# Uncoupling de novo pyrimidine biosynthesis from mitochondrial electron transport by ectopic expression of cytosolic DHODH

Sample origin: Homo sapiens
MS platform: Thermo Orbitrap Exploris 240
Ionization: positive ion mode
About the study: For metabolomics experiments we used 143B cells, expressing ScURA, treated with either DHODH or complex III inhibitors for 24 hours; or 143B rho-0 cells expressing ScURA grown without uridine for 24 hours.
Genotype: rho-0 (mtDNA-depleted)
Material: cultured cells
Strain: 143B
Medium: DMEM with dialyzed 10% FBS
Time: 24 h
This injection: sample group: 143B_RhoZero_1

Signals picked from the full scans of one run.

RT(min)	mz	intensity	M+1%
6.29	230.113	7.3e4	-
6.29	107.049	5.8e4	-
6.31	182.083	1.1e6	-
6.31	123.044	9.2e5	-
6.31	212.098	6.4e5	-
6.31	274.092	1.0e5	-
6.31	203.052	8.8e4	-
6.31	224.149	5.6e4	-
6.32	182.087	3.2e5	-
6.32	79.230	2.4e5	-
6.32	79.008	1.9e5	-
6.32	180.087	1.5e5	-
6.32	214.102	9.1e4	-
6.32	163.116	7.8e4	-
6.32	394.316	5.5e4	-
6.32	165.059	5.0e4	-
6.34	195.123	5.2e5	-
6.34	132.066	3.3e5	-
6.34	212.102	2.2e5	-
6.34	118.123	7.6e4	-
6.34	222.097	6.7e4	-
6.34	243.109	5.7e4	-
6.34	181.073	5.7e4	-
6.35	146.118	2.8e5	-
6.35	182.077	2.2e5	-
6.35	79.452	2.1e5	-
6.35	145.049	4.9e4	-
6.37	147.044	6.0e5	-
6.37	166.053	5.5e5	-
6.37	182.088	1.3e5	-
6.37	114.055	1.1e5	-
6.37	366.133	6.8e4	-
6.38	214.099	2.5e5	-
6.38	156.984	6.8e4	-
6.38	85.028	4.9e4	-
6.40	249.108	8.4e4	-
6.40	212.106	6.0e4	-
6.41	875.072	1.2e5	-
6.41	215.094	1.2e5	-
6.41	235.093	8.6e4	-
6.43	247.129	2.7e5	10
6.43	163.071	5.8e4	-
6.43	367.547	5.7e4	-
6.45	212.099	5.3e5	-
6.45	212.103	1.8e5	-
6.46	711.054	1.3e5	-
6.46	664.058	9.4e4	-
6.46	149.027	5.5e4	-
6.48	204.087	1.6e5	-
6.48	213.016	6.4e4	-
6.48	343.041	6.1e4	-
6.48	286.044	6.0e4	-
6.49	151.096	3.9e5	-
6.49	605.063	2.5e5	-
6.49	609.057	1.6e5	32
6.49	713.034	7.8e4	-
6.49	472.555	7.6e4	-
6.49	471.557	7.3e4	-
6.49	711.039	5.3e4	-
6.51	446.054	9.2e5	-
6.51	344.041	3.1e5	-
6.51	418.554	3.0e5	-
6.51	497.060	2.7e5	-
6.51	417.555	2.2e5	-
6.51	658.067	2.1e5	-
6.51	78.786	1.8e5	-
6.51	873.075	1.5e5	70
6.51	312.547	1.4e5	-
6.51	364.552	1.3e5	-
6.51	230.047	1.3e5	-
6.51	310.550	1.2e5	-
6.51	872.077	1.0e5	-
6.51	392.052	1.0e5	-
6.51	876.071	9.3e4	-
6.51	79.896	7.8e4	-
6.51	871.078	7.0e4	-
6.51	470.558	6.3e4	-
6.51	553.557	5.0e4	-
6.52	707.076	9.6e5	7
6.52	721.055	5.4e5	7
6.52	289.041	4.5e5	-
6.52	393.050	4.3e5	-
6.52	79.008	3.6e5	-
6.52	555.056	3.2e5	-
6.52	419.552	3.0e5	-
6.52	339.048	2.8e5	-
6.52	442.060	2.3e5	35
6.52	79.674	1.8e5	-
6.52	503.051	1.4e5	-
6.52	341.045	1.4e5	-
6.52	715.048	1.4e5	-
6.52	604.065	1.1e5	-
6.52	416.557	8.7e4	-
6.52	495.063	8.5e4	-
6.52	180.038	5.5e4	-
6.54	181.038	9.6e5	-
6.54	444.057	7.7e5	45
6.54	448.051	5.8e5	16
6.54	553.059	5.5e5	-
6.54	554.057	5.1e5	-
